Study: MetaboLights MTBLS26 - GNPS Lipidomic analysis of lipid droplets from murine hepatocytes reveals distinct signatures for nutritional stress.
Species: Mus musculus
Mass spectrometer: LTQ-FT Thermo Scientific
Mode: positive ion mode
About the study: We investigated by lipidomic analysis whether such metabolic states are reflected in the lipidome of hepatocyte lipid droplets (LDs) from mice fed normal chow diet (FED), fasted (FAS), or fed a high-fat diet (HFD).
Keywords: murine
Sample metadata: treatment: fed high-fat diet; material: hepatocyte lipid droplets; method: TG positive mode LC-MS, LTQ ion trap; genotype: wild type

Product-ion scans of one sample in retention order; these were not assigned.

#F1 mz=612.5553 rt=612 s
221.220	40
222.224	22
266.988	61
269.058	31
281.051	73
282.178	48
283.030	121
297.033	52
313.256	144
339.279	181
341.399	88
354.990	623
356.007	277
356.990	999
367.370	26
372.928	84
465.232	36
475.811	62
543.871	38
544.596	64
577.549	104
578.793	31
594.673	110
595.418	162

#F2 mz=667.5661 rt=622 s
265.273	49
367.243	497
368.299	999
369.091	39
370.049	98
394.225	131
421.182	46
424.364	41
440.182	39
465.545	51
478.273	41
492.315	148
517.049	118
530.749	443
531.586	88
540.865	103
555.182	43
562.685	96
598.384	278
598.958	620
599.915	184
621.224	132
622.587	340
632.773	91
650.452	972

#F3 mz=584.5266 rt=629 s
237.053	172
285.233	131
311.104	461
313.319	359
356.364	55
369.273	55
371.364	59
420.182	51
430.946	151
437.418	136
447.680	140
448.502	108
451.182	72
458.727	54
492.762	182
495.091	54
500.094	195
515.772	999
517.026	266
520.683	146
524.380	337
537.683	132
549.536	219
567.163	827

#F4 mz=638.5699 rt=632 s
245.031	85
326.404	45
339.240	198
341.182	999
365.326	404
367.249	241
369.312	31
463.425	114
467.090	63
477.320	31
488.546	39
495.319	49
502.765	25
569.846	153
570.633	78
575.494	77
592.116	102
603.502	514
619.690	29
620.944	153
621.479	190
629.949	24

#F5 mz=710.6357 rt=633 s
409.137	37
411.383	525
413.320	37
419.233	46
435.324	27
436.262	62
437.271	999
439.430	557
465.362	143
493.586	27
521.462	50
549.562	203
577.599	331
641.898	70
693.400	117

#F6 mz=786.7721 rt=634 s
281.182	49
545.273	51
581.545	49
600.727	56
645.361	999
650.819	200
665.364	69
699.503	134
718.998	384
743.493	165
750.000	60
769.455	49

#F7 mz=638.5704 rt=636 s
263.326	46
339.344	210
341.175	999
365.240	506
367.276	49
467.316	21
477.388	46
491.504	28
503.099	54
511.041	24
511.766	24
569.758	76
570.823	123
575.439	77
603.535	304
621.481	252

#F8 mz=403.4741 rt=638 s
129.963	38
189.993	72
217.134	59
230.909	22
266.075	102
266.997	220
277.079	151
284.284	107
288.221	34
303.330	45
317.951	87
319.272	63
329.018	218
334.883	999
336.134	33
355.054	40
356.909	195
360.865	38
371.455	24
382.950	48
385.266	414
386.146	45

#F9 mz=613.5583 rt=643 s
222.101	139
223.149	55
268.134	48
270.008	63
281.043	38
284.225	37
329.956	47
337.318	34
339.320	158
340.240	155
341.144	51
355.053	124
356.127	963
357.084	999
358.138	579
370.301	97
373.309	53
373.951	39
438.498	44
452.498	37
476.915	176
487.364	22
544.751	614
545.824	216
553.821	71
567.924	109
578.628	277
596.187	189

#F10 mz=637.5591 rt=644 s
245.229	115
367.182	49
383.313	91
451.410	84
500.273	44
500.817	444
501.830	238
546.501	82
568.888	668
570.000	41
590.844	239
602.434	999
620.498	344

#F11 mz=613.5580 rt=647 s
222.094	50
267.225	56
267.961	84
281.224	69
282.944	140
313.263	83
314.209	120
339.237	241
342.229	29
354.949	160
355.926	804
357.078	999
358.175	678
368.140	39
372.867	43
373.954	65
375.000	21
438.538	64
440.512	38
454.322	41
475.768	50
476.689	421
486.659	97
488.029	133
494.504	37
506.231	42
544.824	286
545.722	99
553.858	43
566.682	93
578.509	44
580.006	55
595.556	76

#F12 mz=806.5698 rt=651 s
184.166	999
354.045	28
478.189	68
507.465	46
509.226	23
549.417	29
553.411	23
562.408	56
601.772	36
617.587	27
621.456	44
651.957	29
653.784	30
661.535	52
669.643	74
720.622	65
737.599	142
759.795	166
760.543	80
783.448	50

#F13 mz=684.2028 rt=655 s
266.975	39
281.126	84
341.080	308
355.157	230
383.213	25
409.399	44
410.309	40
411.989	27
428.909	999
440.237	27
444.818	44
467.660	24
494.455	54
616.271	26
666.506	44

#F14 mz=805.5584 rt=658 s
184.160	999
185.165	170
281.861	23
505.510	28
668.681	91
669.992	55
736.737	113
745.406	23
758.864	28
788.581	30

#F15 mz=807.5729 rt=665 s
184.039	999
185.183	159
486.263	47
508.322	30
527.497	23
533.675	53
534.327	35
576.595	25
617.268	49
622.145	28
656.956	31
670.727	117
738.628	38
744.772	35
761.651	64
783.395	29
790.136	25

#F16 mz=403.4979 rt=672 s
189.993	151
215.182	24
240.858	38
254.776	60
266.985	297
271.722	84
277.089	199
284.338	162
299.768	51
301.000	22
314.273	21
328.773	178
334.883	999
335.914	92
342.972	64
344.773	42
357.045	45
358.777	55
374.273	22
385.329	374
386.380	110
394.041	62

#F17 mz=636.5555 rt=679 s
183.954	34
252.864	36
262.727	20
291.317	41
337.312	86
339.250	307
351.129	52
353.126	41
355.229	54
488.953	37
500.499	45
501.047	37
568.841	217
582.862	31
589.913	58
590.912	70
601.477	634
619.406	999

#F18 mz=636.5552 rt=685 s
235.057	47
337.363	165
339.254	322
365.192	100
500.836	115
509.000	22
510.964	34
553.821	73
568.940	140
601.498	599
619.330	999
619.931	64

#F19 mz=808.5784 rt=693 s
184.192	598
185.179	101
467.414	21
480.284	48
487.124	23
529.997	24
551.173	27
552.211	70
623.431	999
671.670	77
739.739	34
772.617	31

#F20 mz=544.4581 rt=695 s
167.000	48
179.132	183
230.049	123
271.217	341
299.363	109
313.339	123
317.091	36
327.091	32
355.126	875
369.281	254
383.091	35
407.681	167
408.818	42
453.324	76
461.778	75
462.774	66
475.800	521
476.374	127
476.988	404
481.273	167
485.816	179
493.147	96
499.909	34
509.328	999
526.355	148
527.168	345

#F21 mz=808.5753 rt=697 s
184.041	642
185.092	163
186.136	83
480.252	67
487.446	22
552.198	68
568.406	21
623.397	999
624.120	21
671.985	28
765.429	48

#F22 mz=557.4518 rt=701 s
191.140	60
257.224	58
283.231	132
284.091	21
284.950	69
369.037	53
420.730	995
423.407	46
430.909	24
431.768	55
488.850	999
489.508	72
490.045	72
511.273	26
522.182	21
539.525	219

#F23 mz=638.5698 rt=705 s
179.216	34
263.204	153
339.156	190
341.201	999
365.261	788
367.358	239
395.217	33
451.682	43
569.697	149
570.647	205
575.608	172
603.511	293
620.590	27
621.331	298
622.046	47

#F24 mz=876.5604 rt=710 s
789.194	175
808.529	999
816.456	184
817.727	34
857.909	44

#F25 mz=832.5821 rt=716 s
267.182	45
280.970	360
339.182	43
355.219	999
429.091	42
461.219	117
473.497	157
535.051	97
552.315	91
559.284	195
565.054	129
589.273	42
635.091	43
652.273	54
725.226	103
745.584	90
763.674	140
789.711	144
814.964	115

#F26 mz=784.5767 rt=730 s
184.041	999
185.023	169
186.146	38
599.469	406
715.604	33

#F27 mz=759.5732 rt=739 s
184.061	999
185.145	161
281.060	103
282.083	37
342.035	30

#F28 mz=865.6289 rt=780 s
463.048	71
780.142	382
780.646	514
796.910	113
805.626	999
807.755	194
813.537	123
818.963	66
847.772	55

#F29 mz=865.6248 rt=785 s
473.408	84
592.589	117
608.675	110
729.136	80
746.463	109
748.863	141
780.417	999
796.455	31
804.364	36
805.460	786
807.264	244
807.819	266
819.455	31

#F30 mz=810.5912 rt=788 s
184.086	999
185.162	208
186.167	79
463.191	29
488.304	22
506.379	22
528.276	122
552.246	43
554.373	53

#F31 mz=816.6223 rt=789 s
184.000	52
465.505	213
491.400	131
517.221	131
519.364	53
560.228	170
573.501	106
598.768	130
675.550	759
680.172	222
688.304	136
747.653	462
757.504	555
758.598	999
773.727	45
793.313	117
805.402	164

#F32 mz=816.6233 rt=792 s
439.409	99
515.677	109
543.319	113
575.525	207
601.273	37
642.647	228
665.818	41
675.494	704
679.600	87
688.182	43
757.420	624
758.442	999
773.454	127
781.727	39
804.636	46
805.598	94

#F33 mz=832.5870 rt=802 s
355.221	91
549.310	24
550.402	47
648.602	63
649.510	240
771.413	21
772.307	483
773.335	999

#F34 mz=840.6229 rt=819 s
502.237	40
780.511	999
782.593	439
804.695	113

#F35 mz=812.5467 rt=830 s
184.039	516
185.127	107
186.101	32
269.244	32
341.327	60
463.393	26
528.287	63
529.219	34
627.405	999
714.420	35

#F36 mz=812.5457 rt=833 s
184.037	555
185.012	110
186.147	22
341.365	69
463.302	27
528.313	80
529.348	64
627.394	999
627.943	66
714.550	54
768.506	22

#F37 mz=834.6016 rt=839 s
208.103	350
475.951	25
503.141	24
524.416	72
530.585	26
550.386	76
561.330	20
568.322	26
627.591	162
649.535	686
650.556	173
651.490	53
667.740	40
697.779	33
736.503	116
747.381	563
773.090	32
773.732	50
774.415	999
775.414	702
817.284	102

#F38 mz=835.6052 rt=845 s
208.049	617
309.273	40
325.000	30
443.228	66
506.531	256
507.325	183
524.349	165
531.503	91
537.492	75
548.545	30
550.394	229
551.316	105
552.455	40
569.455	30
606.328	84
628.540	124
649.523	302
650.522	999
651.273	36
651.780	101
652.589	61
668.405	77
737.630	356
748.578	330
775.562	309
776.308	337
776.814	132
817.316	62
818.549	123

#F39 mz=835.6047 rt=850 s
208.049	251
341.364	30
358.194	147
395.364	29
463.182	32
506.438	145
507.476	180
524.384	273
525.342	578
537.314	120
550.261	140
551.242	355
628.543	289
650.528	588
652.551	96
698.303	59
748.420	999
752.634	121
766.545	27
775.425	609
775.945	171
776.648	422
818.334	435

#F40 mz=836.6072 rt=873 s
281.045	24
355.231	34
356.232	44
373.270	104
443.412	88
444.137	37
487.141	289
507.373	89
508.331	269
526.319	85
528.222	45
552.352	999
554.417	39
667.502	54
706.091	20
748.679	28
749.544	174
754.689	30
768.411	38
776.287	190
777.009	75
777.524	203
793.513	202
819.403	31
